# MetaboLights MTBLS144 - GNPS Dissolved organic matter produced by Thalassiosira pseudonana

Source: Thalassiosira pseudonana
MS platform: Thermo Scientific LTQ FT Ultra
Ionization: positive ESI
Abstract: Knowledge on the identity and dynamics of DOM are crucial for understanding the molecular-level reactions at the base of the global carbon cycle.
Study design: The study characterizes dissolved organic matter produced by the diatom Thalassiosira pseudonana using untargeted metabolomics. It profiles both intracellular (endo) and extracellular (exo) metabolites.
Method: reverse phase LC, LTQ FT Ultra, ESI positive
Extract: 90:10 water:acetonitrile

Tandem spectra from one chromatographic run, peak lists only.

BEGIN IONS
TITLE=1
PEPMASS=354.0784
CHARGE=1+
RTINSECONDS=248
130.027 12
177.010 20
207.933 24
224.952 100
260.935 6
278.999 17
END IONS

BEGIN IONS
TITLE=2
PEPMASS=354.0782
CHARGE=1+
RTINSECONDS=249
130.035 11
176.968 21
207.932 23
224.996 100
260.956 4
278.905 20
END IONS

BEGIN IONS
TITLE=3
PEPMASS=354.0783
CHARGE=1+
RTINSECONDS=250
129.997 10
177.035 20
207.899 23
225.011 100
261.065 5
278.992 17
END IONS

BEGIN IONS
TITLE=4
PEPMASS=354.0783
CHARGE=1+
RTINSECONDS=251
129.996 11
177.022 20
207.860 24
224.910 100
260.951 4
278.990 19
END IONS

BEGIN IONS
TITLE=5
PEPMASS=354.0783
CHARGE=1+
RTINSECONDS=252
130.056 10
177.008 19
207.950 23
224.990 100
260.911 5
278.979 18
END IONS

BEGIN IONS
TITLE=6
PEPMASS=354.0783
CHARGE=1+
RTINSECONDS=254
130.032 11
177.022 20
207.881 23
224.965 100
260.983 4
278.902 16
END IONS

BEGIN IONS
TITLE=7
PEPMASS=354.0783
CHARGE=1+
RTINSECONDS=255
130.039 12
176.972 21
207.803 22
224.909 100
260.974 5
278.943 16
END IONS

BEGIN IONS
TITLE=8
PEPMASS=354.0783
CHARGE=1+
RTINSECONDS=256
130.017 10
177.077 20
207.926 24
224.993 100
279.004 18
END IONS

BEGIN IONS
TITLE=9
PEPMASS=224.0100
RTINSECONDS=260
177.076 13
178.026 6
179.008 5
180.990 5
181.883 12
182.880 100
183.960 4
END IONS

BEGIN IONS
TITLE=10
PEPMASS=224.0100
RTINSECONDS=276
177.025 11
178.051 8
181.966 10
182.892 100
183.899 5
189.066 4
195.056 4
END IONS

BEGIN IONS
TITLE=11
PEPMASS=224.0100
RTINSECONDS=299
177.008 6
178.175 5
181.965 13
182.893 100
183.972 6
195.131 11
END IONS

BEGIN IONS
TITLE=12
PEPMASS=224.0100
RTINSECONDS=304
176.997 4
177.952 11
180.221 4
181.925 14
182.908 100
183.988 10
END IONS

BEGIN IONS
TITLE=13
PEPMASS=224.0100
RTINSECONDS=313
149.069 9
177.066 7
177.908 10
180.818 7
182.048 21
182.857 100
183.808 6
END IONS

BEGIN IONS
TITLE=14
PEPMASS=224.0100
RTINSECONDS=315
177.889 11
181.847 13
182.915 100
184.044 5
END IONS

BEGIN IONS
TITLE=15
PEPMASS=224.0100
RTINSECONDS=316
177.026 7
177.967 12
180.200 5
181.085 7
181.951 14
182.886 100
183.867 6
END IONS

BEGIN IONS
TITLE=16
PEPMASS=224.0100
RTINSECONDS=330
148.969 8
177.993 5
181.137 10
182.083 14
182.942 100
183.894 7
END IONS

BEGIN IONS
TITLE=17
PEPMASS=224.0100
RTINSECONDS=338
177.103 5
178.065 6
181.027 10
181.996 14
182.889 100
END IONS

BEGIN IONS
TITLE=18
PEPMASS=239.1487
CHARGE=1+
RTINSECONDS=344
89.089 52
133.090 100
151.009 8
177.025 17
195.012 14
197.896 7
END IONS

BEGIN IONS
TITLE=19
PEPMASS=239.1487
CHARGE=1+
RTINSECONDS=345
89.090 59
133.075 100
151.062 8
177.062 17
195.080 13
197.949 9
END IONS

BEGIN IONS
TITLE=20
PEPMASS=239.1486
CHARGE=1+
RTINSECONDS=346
89.091 56
133.110 100
151.061 7
177.065 17
195.003 14
197.961 7
END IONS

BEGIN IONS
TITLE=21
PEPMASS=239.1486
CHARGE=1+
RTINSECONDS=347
89.069 51
133.043 100
151.091 8
177.074 19
195.041 13
197.019 4
197.954 11
END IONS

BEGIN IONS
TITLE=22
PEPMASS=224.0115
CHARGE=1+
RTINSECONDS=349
177.114 10
177.968 6
181.939 13
182.906 100
195.028 4
END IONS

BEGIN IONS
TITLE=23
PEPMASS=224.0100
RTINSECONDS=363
177.080 9
177.992 10
179.199 5
180.113 4
182.091 21
182.946 100
END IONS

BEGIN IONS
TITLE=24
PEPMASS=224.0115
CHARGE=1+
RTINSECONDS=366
139.168 5
162.971 5
177.051 11
178.129 7
180.010 7
182.015 17
182.870 100
END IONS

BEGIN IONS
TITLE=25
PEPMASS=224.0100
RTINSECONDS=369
149.139 6
177.097 15
178.030 7
180.054 5
180.912 9
181.937 15
182.891 100
183.925 8
195.127 5
END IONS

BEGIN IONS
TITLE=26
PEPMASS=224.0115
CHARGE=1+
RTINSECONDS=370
149.142 5
177.020 9
178.103 13
179.103 4
180.858 5
181.953 11
182.890 100
184.009 6
195.215 4
END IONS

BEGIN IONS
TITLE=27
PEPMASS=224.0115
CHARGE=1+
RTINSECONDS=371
176.947 11
178.043 7
180.147 11
181.946 14
182.891 100
END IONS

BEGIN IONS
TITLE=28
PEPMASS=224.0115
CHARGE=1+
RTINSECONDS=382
178.102 14
180.100 7
182.016 17
182.885 100
195.035 5
END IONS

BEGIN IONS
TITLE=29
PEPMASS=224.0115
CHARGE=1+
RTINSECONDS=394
177.135 6
178.169 5
178.979 4
180.137 15
180.969 5
182.004 11
182.916 100
195.243 5
END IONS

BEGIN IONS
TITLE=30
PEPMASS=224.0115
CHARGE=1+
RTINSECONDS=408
180.013 4
181.064 6
181.945 13
182.921 100
183.927 7
195.076 12
END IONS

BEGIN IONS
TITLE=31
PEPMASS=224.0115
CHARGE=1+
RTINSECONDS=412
177.087 6
181.915 16
182.951 100
195.054 11
END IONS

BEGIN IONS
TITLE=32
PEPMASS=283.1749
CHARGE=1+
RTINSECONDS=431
89.066 56
133.057 100
177.117 51
195.040 18
239.061 15
241.782 13
END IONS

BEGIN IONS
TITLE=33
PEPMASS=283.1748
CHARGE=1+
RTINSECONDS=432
89.072 61
133.074 100
176.988 62
195.066 21
239.127 21
241.890 16
END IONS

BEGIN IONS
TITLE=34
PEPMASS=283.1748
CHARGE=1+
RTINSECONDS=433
89.092 61
133.052 100
177.048 57
195.075 16
239.052 20
240.863 4
241.832 19
END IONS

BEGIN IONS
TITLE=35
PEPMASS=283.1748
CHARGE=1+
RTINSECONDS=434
89.066 62
133.084 100
177.051 63
195.114 17
221.050 8
239.099 22
240.821 9
241.828 31
242.908 5
END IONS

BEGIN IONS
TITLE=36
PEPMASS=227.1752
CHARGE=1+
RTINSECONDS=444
96.075 5
100.123 100
110.060 5
117.141 9
127.026 29
139.049 37
184.946 5
END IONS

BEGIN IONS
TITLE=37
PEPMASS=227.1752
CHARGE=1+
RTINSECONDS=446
83.059 11
110.039 22
117.118 21
122.142 4
127.076 72
139.042 100
184.977 7
186.048 5
192.208 7
209.130 5
END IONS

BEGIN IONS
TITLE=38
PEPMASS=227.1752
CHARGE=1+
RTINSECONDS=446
100.109 100
110.039 8
117.119 8
127.038 25
139.087 38
END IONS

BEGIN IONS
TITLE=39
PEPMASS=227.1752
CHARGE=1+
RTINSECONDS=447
83.075 5
96.110 4
100.097 100
110.063 7
117.119 7
127.078 22
139.062 41
END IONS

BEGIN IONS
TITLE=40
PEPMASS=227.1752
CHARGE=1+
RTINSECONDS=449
83.118 5
96.133 4
100.119 100
110.057 6
127.094 27
139.043 36
END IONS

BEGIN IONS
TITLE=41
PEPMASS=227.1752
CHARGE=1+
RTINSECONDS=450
83.077 5
96.079 4
100.105 100
110.079 6
117.086 10
127.103 30
139.020 38
184.934 7
END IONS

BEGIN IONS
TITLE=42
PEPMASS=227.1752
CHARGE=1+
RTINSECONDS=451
83.092 6
96.054 4
100.134 100
110.056 9
127.040 25
139.091 34
184.900 8
185.902 5
END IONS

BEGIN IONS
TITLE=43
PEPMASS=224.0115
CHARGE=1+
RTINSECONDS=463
177.085 7
178.077 5
179.020 6
181.137 10
182.084 16
182.901 100
194.936 5
END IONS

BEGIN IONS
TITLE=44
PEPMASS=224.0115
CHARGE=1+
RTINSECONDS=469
147.015 5
161.118 8
165.029 6
177.898 6
179.020 6
179.873 5
180.879 6
181.889 14
182.850 100
183.830 7
194.225 6
END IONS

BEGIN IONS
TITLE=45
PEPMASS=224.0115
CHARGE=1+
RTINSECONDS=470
89.090 13
147.047 9
161.142 10
165.045 10
176.899 5
178.065 6
179.069 18
181.975 12
182.937 100
183.946 4
END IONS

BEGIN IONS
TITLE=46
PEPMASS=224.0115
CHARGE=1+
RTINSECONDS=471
89.106 18
147.042 12
161.110 24
165.155 8
177.062 4
179.032 32
180.220 6
181.113 7
181.960 19
182.950 100
END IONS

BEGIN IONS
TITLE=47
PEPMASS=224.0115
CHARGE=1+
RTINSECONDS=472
89.058 18
107.065 5
147.013 18
161.111 35
165.077 8
177.027 7
179.029 39
180.138 7
180.981 8
182.013 21
182.923 100
194.881 5
END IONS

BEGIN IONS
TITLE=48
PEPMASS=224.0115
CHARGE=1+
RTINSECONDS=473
89.106 13
146.981 17
149.080 4
161.070 41
163.212 4
176.970 5
178.098 6
179.008 42
180.040 7
181.012 7
182.011 19
182.909 100
189.091 11
END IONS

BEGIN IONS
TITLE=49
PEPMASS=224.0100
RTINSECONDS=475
107.110 7
147.069 6
161.124 30
164.164 4
177.086 7
178.049 5
179.098 31
180.154 4
182.042 12
182.955 100
189.104 7
END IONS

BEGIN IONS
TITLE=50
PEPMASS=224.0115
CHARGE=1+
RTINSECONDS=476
89.080 7
103.048 6
147.077 13
161.111 14
179.007 15
181.900 16
182.939 100
189.054 4
END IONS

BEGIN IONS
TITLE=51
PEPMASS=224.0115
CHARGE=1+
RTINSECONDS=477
89.103 6
103.072 14
147.113 16
161.043 11
164.117 4
165.064 7
177.046 6
178.970 9
180.109 8
181.019 12
182.070 25
182.893 100
195.184 5
END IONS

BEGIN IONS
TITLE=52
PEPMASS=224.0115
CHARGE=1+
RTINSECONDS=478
89.105 5
103.098 18
146.963 19
161.133 6
165.124 7
177.119 6
181.972 12
182.963 100
200.830 6
END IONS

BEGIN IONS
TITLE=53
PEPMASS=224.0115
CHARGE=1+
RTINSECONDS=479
89.098 8
103.045 18
147.100 26
161.019 10
165.103 8
181.128 7
182.050 22
182.929 100
END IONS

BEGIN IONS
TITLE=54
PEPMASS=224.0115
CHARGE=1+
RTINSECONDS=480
89.074 14
101.103 5
103.023 20
147.012 26
161.082 6
165.093 10
177.953 6
181.955 15
182.906 100
183.972 6
END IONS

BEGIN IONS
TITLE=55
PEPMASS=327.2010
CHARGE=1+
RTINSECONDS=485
112.069 23
133.056 100
177.128 31
195.158 5
221.087 13
239.067 11
264.982 5
270.298 5
280.971 5
283.108 18
284.841 10
285.728 92
286.833 13
END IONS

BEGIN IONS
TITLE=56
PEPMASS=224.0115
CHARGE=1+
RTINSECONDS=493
89.075 11
147.110 9
181.074 5
181.937 14
182.888 100
184.016 4
END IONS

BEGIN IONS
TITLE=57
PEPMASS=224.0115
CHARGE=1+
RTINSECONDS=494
89.108 12
177.040 6
178.798 4
180.890 4
182.005 19
182.891 100
193.910 5
END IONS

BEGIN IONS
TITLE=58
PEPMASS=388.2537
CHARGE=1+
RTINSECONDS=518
133.083 100
177.080 68
221.012 22
239.033 7
265.016 20
283.100 31
309.084 5
327.140 35
346.784 9
353.087 16
END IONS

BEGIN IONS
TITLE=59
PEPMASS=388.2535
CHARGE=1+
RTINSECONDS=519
133.051 100
177.047 73
221.069 18
239.034 6
264.971 22
283.113 38
309.068 5
327.118 40
346.713 8
353.161 13
END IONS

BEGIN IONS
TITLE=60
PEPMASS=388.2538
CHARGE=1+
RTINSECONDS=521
133.093 100
177.067 74
195.082 6
221.111 20
239.170 6
264.967 16
283.055 36
309.013 5
327.169 37
340.961 4
344.918 4
345.690 7
346.953 13
347.842 6
353.032 17
END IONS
